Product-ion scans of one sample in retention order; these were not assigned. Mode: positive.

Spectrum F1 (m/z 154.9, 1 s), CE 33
94.9; 34
109.0; 127
110.0; 61
122.0; 35
123.0; 30
126.0; 33
135.9; 457
136.9; 999
138.0; 31
155.0; 49

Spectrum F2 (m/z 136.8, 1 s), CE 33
118.8; 999
136.9; 33

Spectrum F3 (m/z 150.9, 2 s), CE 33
106.9; 39
122.0; 77
123.0; 539
131.3; 45
131.9; 165
132.9; 999
151.0; 226

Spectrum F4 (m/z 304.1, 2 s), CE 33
199.1; 216
286.3; 167
286.9; 999

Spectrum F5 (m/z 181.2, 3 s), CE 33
132.1; 43
132.9; 599
134.0; 999
135.0; 357
162.1; 80
163.1; 309
164.2; 80

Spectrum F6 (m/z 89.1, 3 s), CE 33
60.9; 202
88.9; 999

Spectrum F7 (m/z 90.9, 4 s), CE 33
60.9; 19
61.8; 26
63.0; 12
72.9; 192
90.9; 999

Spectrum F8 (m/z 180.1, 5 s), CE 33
123.1; 50
131.9; 114
133.0; 661
134.0; 693
135.0; 208
146.9; 57
150.9; 47
160.9; 110
162.0; 164
163.0; 999

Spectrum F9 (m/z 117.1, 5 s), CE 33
60.9; 518
70.0; 201
73.8; 99
83.8; 999
84.9; 188
87.9; 91
98.0; 112
99.0; 481
99.9; 144
117.1; 996

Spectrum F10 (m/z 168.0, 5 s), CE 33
121.0; 305
122.0; 226
123.0; 40
135.0; 55
138.9; 88
140.1; 113
149.1; 426
149.9; 999
151.0; 525
168.0; 34

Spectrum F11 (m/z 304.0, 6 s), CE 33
199.0; 214
286.3; 198
287.0; 999

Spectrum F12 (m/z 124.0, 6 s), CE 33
67.8; 67
106.9; 999
123.9; 517

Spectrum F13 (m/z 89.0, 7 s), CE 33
60.7; 191
88.9; 999

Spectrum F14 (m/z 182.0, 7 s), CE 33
133.1; 485
134.1; 999
135.0; 387
136.1; 52
162.0; 37
162.9; 76
164.0; 271
165.0; 40

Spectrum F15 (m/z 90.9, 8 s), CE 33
60.9; 12
61.9; 29
63.0; 6
72.9; 165
90.9; 999

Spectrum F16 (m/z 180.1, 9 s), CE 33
123.0; 40
131.9; 103
133.0; 610
134.0; 619
135.0; 159
147.0; 44
151.1; 52
160.9; 111
162.1; 212
163.0; 999

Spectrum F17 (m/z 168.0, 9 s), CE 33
120.9; 242
122.0; 182
123.0; 64
135.0; 85
139.1; 96
140.1; 139
149.2; 545
149.9; 999
151.1; 493
168.0; 42

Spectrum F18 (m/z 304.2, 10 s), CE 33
199.1; 167
285.6; 32
286.9; 999

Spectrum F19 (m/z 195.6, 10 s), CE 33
89.0; 65
134.1; 62
149.0; 62
150.9; 104
162.9; 999
163.9; 421
167.0; 100
177.1; 441
178.1; 290
179.0; 157

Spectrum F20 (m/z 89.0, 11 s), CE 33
60.8; 198
71.0; 9
88.9; 999

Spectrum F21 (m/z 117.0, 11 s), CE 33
60.9; 400
69.9; 132
73.9; 91
83.8; 999
84.9; 167
87.9; 144
97.9; 126
98.9; 424
100.0; 142
117.1; 880

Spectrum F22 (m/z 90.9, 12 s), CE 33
60.9; 17
61.9; 30
72.9; 152
90.8; 999

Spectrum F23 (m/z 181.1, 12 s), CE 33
132.1; 56
133.1; 600
134.0; 999
135.0; 295
161.9; 57
162.9; 325
164.0; 48

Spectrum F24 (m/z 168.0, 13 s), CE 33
121.1; 325
122.0; 141
132.0; 48
135.0; 46
139.1; 94
140.2; 114
149.0; 298
149.9; 999
150.9; 450
168.0; 43

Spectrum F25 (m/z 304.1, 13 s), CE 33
199.2; 145
286.9; 999

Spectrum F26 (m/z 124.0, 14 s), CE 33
67.9; 73
106.2; 79
106.8; 999
124.0; 622

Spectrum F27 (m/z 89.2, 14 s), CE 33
60.9; 222
88.9; 999

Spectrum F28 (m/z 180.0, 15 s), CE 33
123.0; 53
131.9; 125
132.9; 714
133.9; 665
135.0; 164
146.8; 48
151.1; 62
161.0; 143
162.0; 178
163.1; 999

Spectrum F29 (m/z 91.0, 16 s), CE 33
60.9; 10
61.9; 16
72.3; 25
73.0; 146
74.0; 6
90.9; 999

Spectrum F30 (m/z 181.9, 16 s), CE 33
132.9; 476
134.0; 999
135.0; 408
136.1; 50
163.2; 125
164.0; 189
165.0; 48

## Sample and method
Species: Nicotiana tabacum
Material: leaf
Strain: White Burley
Method: LC-MS positive ion mode, Thermo LTQ
Dataset: M-CMV infected Nicotiana tabacum
